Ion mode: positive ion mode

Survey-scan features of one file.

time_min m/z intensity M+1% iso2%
14.75 520.478 3.9e1 - -
14.75 564.526 3.9e1 - -
14.76 223.984 6.9e1 - -
14.76 424.357 6.2e1 - -
14.76 481.443 4.4e1 - -
14.76 548.503 4.0e1 - -
14.77 484.383 1.1e2 - -
14.77 658.505 8.6e1 - -
14.77 542.423 6.3e1 - -
14.78 478.422 6.8e1 - -
14.78 476.407 6.3e1 - -
14.78 485.378 4.7e1 - -
14.79 437.357 4.1e1 - -
14.79 566.540 4.0e1 - -
14.79 524.498 3.9e1 - -
14.79 541.430 3.9e1 - -
14.79 515.423 3.8e1 - -
14.80 570.458 9.7e1 - -
14.80 468.374 5.2e1 - -
14.80 578.541 4.4e1 - -
14.80 703.534 3.8e1 - -
14.81 506.462 5.3e1 - -
14.81 423.346 4.9e1 - -
14.82 528.416 9.6e1 - -
14.82 556.429 6.1e1 - -
14.82 508.466 5.3e1 - -
14.82 340.196 5.0e1 - -
14.82 477.416 4.7e1 - -
14.82 512.406 6.3e1 - -
14.83 247.238 1.0e2 - -
14.83 505.439 4.1e1 - -
14.84 438.379 7.4e1 - -
14.84 266.255 7.0e1 - -
14.84 665.460 4.5e1 - -
14.84 487.364 4.4e1 - -
14.84 495.462 4.0e1 - -
14.85 455.417 4.5e1 - -
14.85 481.451 4.2e1 - -
14.86 493.442 5.5e1 - -
14.86 422.360 4.7e1 - -
14.86 550.523 4.4e1 - -
14.86 439.391 4.1e1 - -
14.86 549.488 4.1e1 - -
14.87 338.196 1.1e2 - -
14.87 504.443 6.3e1 - -
14.87 562.526 4.4e1 - -
14.87 552.535 4.2e1 - -
14.87 614.480 1.1e2 - -
14.87 452.398 1.0e2 - -
14.87 540.445 6.5e1 - -
14.87 548.509 6.0e1 - -
14.87 513.427 4.8e1 - -
14.87 586.464 4.7e1 - -
14.87 516.449 4.2e1 - -
14.87 663.455 3.9e1 - -
14.88 556.441 6.5e1 - -
14.88 616.460 5.2e1 - -
14.88 145.954 4.4e1 - -
14.88 408.354 4.2e1 - -
14.89 530.455 6.4e1 - -
14.89 504.450 6.4e1 - -
14.89 485.382 5.4e1 - -
14.89 584.473 4.8e1 - -
14.89 450.396 4.1e1 - -
14.90 390.197 5.1e1 - -
14.90 590.540 5.0e1 - -
14.90 380.323 3.8e1 - -
14.91 339.203 4.0e1 - -
14.92 223.988 6.1e1 - -
14.92 503.420 4.6e1 - -
14.92 153.951 3.8e1 - -
14.93 384.197 7.6e1 - -
14.93 467.416 5.6e1 - -
14.93 510.486 4.2e1 - -
14.93 599.490 4.0e1 - -
14.93 608.606 3.9e1 - -
14.93 270.275 1.2e2 - -
14.93 438.385 8.5e1 - -
14.93 532.466 6.0e1 - -
14.93 512.402 5.5e1 - -
14.93 445.334 5.5e1 - -
14.93 615.477 5.2e1 - -
14.93 622.611 5.2e1 - -
14.93 477.411 5.2e1 - -
14.93 531.454 5.1e1 - -
14.93 491.427 4.9e1 - -
14.93 521.474 4.8e1 - -
14.93 524.501 4.3e1 - -
14.94 572.439 7.8e1 - -
14.94 527.419 5.4e1 - -
14.94 576.539 5.0e1 - -
14.94 549.498 4.7e1 - -
14.94 560.492 4.5e1 - -
14.94 435.355 4.1e1 - -
14.94 535.487 4.0e1 - -
14.95 282.534 7.7e1 - -
14.95 566.550 5.5e1 - -
14.95 284.905 4.7e1 - -
14.95 379.298 4.3e1 - -
14.95 380.168 4.1e1 - -
14.95 790.574 4.0e1 53 -
14.95 420.347 3.9e1 - -
14.95 557.454 3.9e1 - -
14.95 357.262 3.8e1 - -
14.97 266.251 8.0e1 - -
14.97 548.496 7.2e1 - -
14.97 489.401 5.9e1 - -
14.97 672.516 4.4e1 - -
14.97 663.461 4.0e1 - -
14.97 439.390 4.0e1 - -
14.97 632.587 3.8e1 - -
14.97 596.598 3.8e1 - -
14.98 475.397 9.3e1 - -
14.98 510.397 3.8e1 - -
14.98 340.191 4.8e1 - -
14.98 411.349 4.3e1 - -
14.98 591.538 3.9e1 - -
14.99 437.376 3.9e1 - -
15.00 608.602 4.8e1 - -
15.00 463.391 4.6e1 - -
15.00 593.559 4.3e1 - -
15.00 544.469 4.3e1 - -
15.00 503.428 3.8e1 - -
15.01 526.424 1.0e2 - -
15.01 746.554 6.3e1 48 -
15.01 335.276 5.8e1 - -
15.01 598.463 5.2e1 - -
15.01 380.329 4.6e1 - -
15.02 562.516 6.1e1 - -
15.02 546.492 5.2e1 - -
15.02 427.389 4.6e1 - -
15.02 462.395 4.2e1 - -
15.02 686.517 4.1e1 - -
15.03 478.428 8.7e1 - -
15.03 423.346 6.3e1 - -
15.03 505.444 5.4e1 - -
15.03 516.443 5.0e1 - -
15.04 702.524 8.4e1 - -
15.04 520.478 8.1e1 - -
15.04 396.325 5.4e1 - -
15.04 585.491 4.5e1 - -
15.04 475.404 1.0e2 - -
15.04 481.438 7.1e1 - -
15.04 436.373 5.3e1 - -
15.04 616.454 4.8e1 - -
15.05 354.330 1.3e2 - -
15.05 380.320 5.5e1 - -
15.05 449.375 4.7e1 - -
15.05 433.344 4.6e1 - -
15.06 424.362 7.2e1 - -
15.06 531.454 7.1e1 - -
15.06 477.404 6.1e1 - -
15.06 606.577 5.2e1 - -
15.07 510.492 6.8e1 - -
15.07 624.621 4.3e1 - -
15.08 614.487 1.1e2 - -
15.08 523.475 5.0e1 - -
15.08 379.303 4.6e1 - -
15.08 501.405 4.5e1 - -
15.08 499.392 4.4e1 - -
15.08 433.337 4.4e1 - -
15.08 846.634 4.1e1 - -
15.09 354.325 1.2e2 - -
15.09 508.470 9.3e1 - -
15.09 504.441 8.8e1 - -
15.09 536.509 6.5e1 - -
15.09 578.546 6.5e1 - -
15.09 634.614 4.1e1 - -
15.09 141.981 1.4e2 - -
15.09 182.959 1.2e2 - -
15.09 480.444 1.0e2 - -
15.09 493.441 8.0e1 - -
15.09 552.535 7.2e1 41 -
15.09 592.568 6.5e1 - -
15.09 477.410 6.2e1 - -
15.09 620.604 5.1e1 - -
15.09 391.279 4.3e1 - -
15.09 582.590 3.8e1 - -
15.10 746.561 7.3e1 - -
15.10 584.473 6.6e1 - -
15.10 571.467 6.6e1 - -
15.10 602.550 5.3e1 - -
15.10 462.392 5.1e1 - -
15.11 440.359 1.1e2 - -
15.11 466.422 1.0e2 - -
15.11 452.401 1.0e2 - -
15.11 512.408 7.9e1 - -
15.11 379.294 5.1e1 - -
15.11 425.362 4.4e1 - -
15.11 630.584 3.9e1 - -
15.12 529.436 1.1e2 - -
15.12 478.426 9.4e1 - -
15.12 422.366 6.1e1 - -
15.12 436.378 4.9e1 - -
15.12 760.564 4.8e1 - -
15.12 747.552 4.2e1 - -
15.12 790.583 3.9e1 - -
15.13 547.484 5.5e1 - -
15.13 491.417 5.2e1 - -
15.13 618.584 5.0e1 - -
15.13 605.558 4.2e1 - -
15.14 291.253 6.3e1 - -
15.14 630.569 5.6e1 - -
15.14 270.275 5.4e1 - -
15.14 599.493 5.0e1 - -
15.15 468.420 1.3e2 - -
15.15 284.909 9.1e1 - -
15.15 542.432 8.4e1 - -
15.15 566.550 7.1e1 - -
15.15 443.326 5.2e1 - -
15.15 636.642 4.6e1 - -
15.15 511.488 4.4e1 - -
15.15 804.587 3.8e1 - -
15.15 616.465 6.8e1 - -
15.15 590.551 5.4e1 - -
15.15 554.550 5.3e1 - -
15.15 568.567 5.2e1 - -
15.15 455.423 4.2e1 - -
15.15 420.349 4.1e1 - -
15.15 457.344 3.9e1 - -
15.16 564.542 7.7e1 - -
15.16 495.456 7.1e1 - -
15.16 576.529 6.9e1 - -
15.16 517.430 6.8e1 - -
15.16 592.556 6.4e1 - -
15.16 145.954 6.0e1 - -
15.16 499.390 5.6e1 - -
15.16 455.414 4.9e1 - -
15.16 286.898 4.3e1 - -
15.16 646.608 4.2e1 - -
15.16 427.384 4.0e1 - -
15.16 846.630 3.8e1 - -
15.17 143.959 1.5e2 - -
15.17 112.517 1.2e2 - -
15.17 526.428 1.2e2 - -
15.17 481.439 8.6e1 - -
15.17 100.010 8.1e1 - -
15.17 469.435 5.5e1 - -
15.17 101.009 5.0e1 - -
15.17 309.295 3.9e1 - -
15.18 548.497 1.2e2 - -
15.18 530.461 9.1e1 - -
15.18 396.326 6.8e1 - -
15.18 540.437 6.3e1 - -
15.18 580.561 6.1e1 - -
15.18 437.367 5.1e1 - -
15.18 379.299 5.0e1 - -
15.18 633.595 4.9e1 - -
15.18 497.475 4.9e1 - -
15.18 349.269 4.7e1 - -
15.18 659.507 4.4e1 - -
15.19 484.478 5.0e1 - -
15.19 591.557 3.9e1 - -
15.20 308.289 1.3e2 - -
15.20 482.462 1.1e2 - -
15.20 531.443 9.3e1 - -
15.20 590.541 7.9e1 - -
15.20 564.531 7.0e1 58 -
15.20 519.459 7.0e1 - -
15.20 516.443 6.7e1 - -
15.20 487.377 6.6e1 - -
15.20 544.470 6.1e1 - -
15.20 537.511 4.8e1 - -
15.20 518.457 9.5e1 - -
15.20 401.282 6.7e1 - -
15.20 527.424 6.5e1 - -
15.20 409.348 4.8e1 - -
15.21 480.440 1.2e2 - -
15.21 284.905 9.3e1 - -
15.21 524.497 8.2e1 - -
15.21 490.415 7.1e1 - -
15.21 473.361 6.6e1 - -
15.21 463.385 6.5e1 - -
15.21 453.404 6.2e1 - -
15.21 634.616 5.8e1 - -
15.21 621.588 4.9e1 - -
15.21 664.660 4.1e1 - -
15.22 186.979 1.2e2 - -
15.22 479.423 8.2e1 - -
15.22 465.398 7.3e1 - -
15.22 574.517 6.9e1 - -
15.22 450.392 5.7e1 - -
15.22 111.278 5.1e1 - -
15.22 462.395 4.5e1 - -
15.22 407.321 3.8e1 - -
15.22 448.376 3.8e1 - -
15.23 182.961 1.2e2 - -
15.23 550.513 9.2e1 - -
15.23 504.448 8.6e1 - -
15.23 419.337 8.3e1 - -
15.23 571.471 7.4e1 - -
15.23 578.555 7.3e1 - -
15.23 557.447 5.6e1 - -
15.23 494.806 5.1e1 - -
15.23 588.527 4.8e1 - -
15.23 377.312 3.8e1 - -
15.24 140.994 1.3e2 - -
15.24 223.985 9.8e1 - -
15.24 149.021 5.8e1 - -
15.24 481.449 5.8e1 - -
15.24 648.621 5.6e1 - -
15.24 540.544 5.0e1 - -
15.24 703.531 4.8e1 - -
15.24 391.290 4.4e1 - -
15.25 520.474 1.3e2 - -
15.25 113.015 1.2e2 - -
15.25 531.453 7.8e1 - -
15.25 491.418 7.4e1 - -
15.25 380.328 7.3e1 - -
15.25 615.487 6.9e1 - -
15.25 594.578 6.8e1 - -
15.25 467.421 6.2e1 - -
15.25 618.591 6.2e1 - -
15.25 502.424 6.1e1 - -
15.25 489.405 5.9e1 - -
15.25 453.775 5.5e1 - -
15.25 394.339 4.6e1 - -
15.25 610.613 4.5e1 - -
15.25 114.015 3.8e1 - -
15.25 589.525 3.8e1 - -
15.26 521.474 8.6e1 - -
15.26 489.394 7.2e1 - -
15.26 746.558 6.0e1 - -
15.26 501.399 5.7e1 - -
15.26 629.511 5.4e1 - -
15.26 599.484 5.2e1 - -
15.26 577.522 5.1e1 - -
15.26 525.507 4.3e1 - -
15.26 475.402 1.2e2 - -
15.26 530.452 9.1e1 - -
15.26 245.876 6.6e1 - -
15.26 582.573 6.5e1 - -
15.26 515.419 6.1e1 - -
15.26 601.483 6.0e1 - -
15.26 436.369 5.7e1 - -
15.26 483.457 5.1e1 - -
15.26 420.339 4.5e1 - -
15.26 457.336 3.8e1 - -
15.27 476.408 9.0e1 - -
15.27 552.526 7.5e1 - -
15.27 588.536 5.4e1 - -
15.27 526.526 5.1e1 - -
15.27 575.515 4.6e1 - -
15.27 407.326 3.8e1 - -
15.28 494.456 1.2e2 - -
15.28 524.503 9.6e1 - -
15.28 550.520 8.5e1 - -
15.28 571.459 7.4e1 - -
15.28 165.989 6.5e1 - -
15.29 140.994 1.4e2 - -
15.29 499.389 7.6e1 - -
15.29 383.209 5.4e1 - -
15.30 478.420 8.6e1 - -
15.30 540.442 7.5e1 - -
15.30 598.483 7.0e1 - -
15.30 421.349 6.1e1 - -
15.30 291.252 4.8e1 - -
15.31 570.183 8.7e1 42 -
15.31 549.507 8.3e1 - -
15.31 423.338 8.0e1 - -
15.31 560.503 7.9e1 - -
15.31 606.583 7.7e1 - -
15.31 604.560 7.4e1 - -
15.31 435.359 6.9e1 - -
15.31 463.391 6.3e1 - -
15.31 568.565 6.0e1 - -
15.31 602.551 5.7e1 - -
15.31 443.334 5.6e1 - -
15.31 379.298 5.4e1 - -
15.31 411.345 5.3e1 - -
15.31 502.417 4.8e1 - -
15.31 223.059 4.5e1 - -
15.31 117.959 4.1e1 - -
15.31 373.094 1.4e2 - -
15.31 564.535 9.7e1 - -
15.31 584.483 9.7e1 - -
15.31 438.383 9.1e1 - -
15.31 571.467 8.7e1 - -
15.31 537.141 8.3e1 50 40
15.31 520.132 6.5e1 - -
15.31 543.443 6.1e1 - -
15.31 101.507 5.5e1 - -
15.31 521.133 5.5e1 - -
15.31 146.980 4.7e1 - -
15.32 614.481 1.2e2 - -
15.32 535.490 8.2e1 - -
15.32 620.597 7.9e1 - -
15.32 498.390 7.7e1 - -
15.32 545.468 6.1e1 - -
15.32 142.990 6.0e1 - -
15.32 459.340 6.0e1 - -
15.32 585.463 5.6e1 - -
15.32 174.958 4.2e1 - -
15.33 440.353 1.3e2 - -
15.33 702.526 8.7e1 - -
15.33 558.484 7.7e1 - -
15.33 485.375 7.6e1 - -
15.33 270.276 7.3e1 - -
15.33 469.435 6.6e1 - -
15.33 563.506 6.4e1 - -
